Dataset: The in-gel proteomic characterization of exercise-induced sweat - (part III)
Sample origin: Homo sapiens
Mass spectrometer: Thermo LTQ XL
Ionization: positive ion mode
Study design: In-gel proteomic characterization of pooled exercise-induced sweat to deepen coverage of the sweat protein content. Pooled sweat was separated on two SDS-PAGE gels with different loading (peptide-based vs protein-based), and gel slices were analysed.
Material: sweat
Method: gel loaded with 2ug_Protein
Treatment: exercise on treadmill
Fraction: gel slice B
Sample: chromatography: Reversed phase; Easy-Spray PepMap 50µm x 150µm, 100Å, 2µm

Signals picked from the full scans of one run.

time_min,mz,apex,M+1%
33.07,500.750,2.7e3,-
33.20,367.992,2.0e3,-
33.34,996.776,1.3e4,-
33.34,522.604,1.2e4,-
33.34,669.347,1.0e4,-
33.34,1052.825,4.4e3,-
33.34,778.862,3.2e3,-
33.34,400.091,3.0e3,-
33.47,1034.526,1.2e4,-
33.47,1125.532,1.2e4,-
33.47,1203.563,1.0e4,-
33.47,1128.035,9.9e3,52
33.47,610.796,9.8e3,77
33.47,1074.521,9.3e3,-
33.47,750.353,7.9e3,-
33.47,670.725,7.6e3,-
33.47,745.034,7.3e3,92
33.47,546.276,6.8e3,-
33.47,1333.673,6.4e3,-
33.47,383.101,4.8e3,-
33.60,496.263,1.9e4,38
33.60,646.316,1.8e4,53
33.60,390.187,1.7e4,48
33.60,774.868,1.6e4,76
33.60,439.721,1.5e4,33
33.60,1291.624,1.4e4,63
33.60,437.214,1.4e4,-
33.60,666.283,1.1e4,-
33.60,674.852,1.1e4,-
33.60,848.401,1.1e4,110
33.60,409.219,9.7e3,-
33.60,1420.670,9.7e3,100
33.60,480.219,8.2e3,-
33.60,1140.020,7.8e3,-
33.60,731.701,7.3e3,-
33.60,523.261,6.6e3,-
33.60,765.353,6.6e3,-
33.60,905.445,6.2e3,-
33.60,671.127,4.3e3,-
33.60,425.724,3.9e3,-
